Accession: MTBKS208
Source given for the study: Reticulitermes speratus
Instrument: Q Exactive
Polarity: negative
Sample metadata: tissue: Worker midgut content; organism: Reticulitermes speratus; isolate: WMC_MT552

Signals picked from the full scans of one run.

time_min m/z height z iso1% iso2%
25.77 488.828 5.7e4 - - -
25.77 434.893 5.6e4 - - -
25.77 383.881 5.6e4 - - -
25.77 504.803 5.5e4 - - -
25.77 518.236 4.7e4 - - -
25.77 315.893 4.7e4 - - -
25.77 261.851 4.6e4 - - -
25.77 478.816 4.4e4 - - -
25.77 384.054 4.2e4 - - -
25.81 567.474 6.9e4 1 53 -
26.29 508.436 1.7e5 1 35 8
26.98 529.268 2.3e5 1 35 16
27.06 469.781 4.6e4 - - -
27.14 288.936 7.1e4 - - -
27.22 472.835 7.0e4 - - -
27.22 342.878 6.3e4 - - -
27.30 257.919 4.8e4 - - -
27.34 225.897 6.4e4 - - -
27.34 366.905 5.1e4 - - -
27.53 307.856 1.1e5 - - -
27.53 488.808 6.2e4 - - -
27.53 335.862 4.6e4 - - -
27.53 426.839 4.5e4 - - -
27.53 522.452 4.4e4 1 38 -
27.53 375.843 4.4e4 - - -
28.08 378.918 6.4e4 - - -
28.83 455.863 5.4e4 - - -
28.89 441.262 7.4e4 1 37 43
28.89 248.960 5.9e4 - - -
28.92 451.291 1.4e6 1 28 6
28.92 567.260 1.3e5 1 33 9
28.95 596.214 6.7e4 1 37 -
29.12 332.922 4.6e4 - - -
29.38 719.534 7.8e4 1 34 -
29.50 857.518 1.4e5 1 48 16
29.73 478.853 4.7e4 - - -
29.76 462.880 5.2e4 - - -
29.90 348.896 4.4e4 - - -
29.96 615.487 9.5e4 1 35 -
30.29 660.709 5.6e4 - - -
30.49 660.461 1.6e5 1 38 8
30.58 774.529 8.1e4 1 46 -
30.61 394.892 9.9e4 - - -
30.66 410.866 7.4e4 - - -
30.68 307.856 5.8e4 - - -
30.74 857.519 7.4e4 1 53 -
30.76 657.498 6.0e4 1 45 -
30.79 465.307 6.3e4 1 30 -
30.85 821.518 5.8e4 1 43 -
30.88 833.518 2.9e5 1 44 15
31.02 675.508 1.4e5 1 36 11
31.08 883.534 4.4e5 1 55 17
31.08 951.520 4.6e4 - - -
31.19 686.477 1.1e5 1 36 -
31.22 859.534 1.9e6 1 49 16
31.22 745.550 2.4e5 1 45 -
31.22 927.521 1.7e5 1 60 16
31.25 943.494 8.7e4 1 68 23
31.25 800.545 6.4e4 1 48 -
31.38 674.476 5.3e4 1 29 -
31.41 675.508 2.8e5 1 37 8
31.53 686.476 4.4e4 - - -
31.55 659.513 1.1e5 1 40 -
31.67 471.837 4.5e4 - - -
31.74 641.502 2.2e5 1 39 -
31.77 826.560 2.0e5 1 60 15
31.83 264.935 6.6e4 - - -
31.86 790.523 1.0e5 1 49 -
31.89 383.353 1.2e5 1 29 -
31.92 871.533 7.6e4 1 31 -
31.92 878.576 4.5e4 1 53 -
31.96 352.853 2.9e5 - - -
31.96 469.780 2.0e5 - - -
31.96 660.709 1.7e5 - - -
31.96 557.833 1.0e5 - - -
31.96 366.905 6.4e4 - - -
31.96 416.846 4.6e4 - - -
32.03 242.943 2.0e5 - - -
32.06 847.534 1.3e5 1 58 -
32.06 750.529 5.1e4 1 45 -
32.10 835.534 1.1e5 1 53 -
32.10 686.476 4.8e4 1 46 -
32.10 762.508 4.2e4 - - -
32.20 747.566 3.3e5 1 46 13
32.20 885.549 9.1e4 1 59 -
32.20 815.553 5.3e4 - - -
32.23 689.523 1.1e5 1 39 -
32.23 831.527 4.5e4 - - -
32.30 738.508 4.3e5 1 37 12
32.37 659.513 9.2e4 1 46 -
32.40 762.506 5.1e4 1 53 -
32.43 554.478 4.3e4 - - -
32.47 776.544 4.2e5 1 47 11
32.47 835.534 2.4e5 1 50 15
32.47 790.524 8.6e4 1 43 -
32.47 673.528 7.8e4 1 36 -
32.47 648.388 6.7e4 - - -
32.47 632.393 6.6e4 1 36 -
32.47 844.531 5.4e4 - - -
32.47 860.505 5.0e4 1 43 -
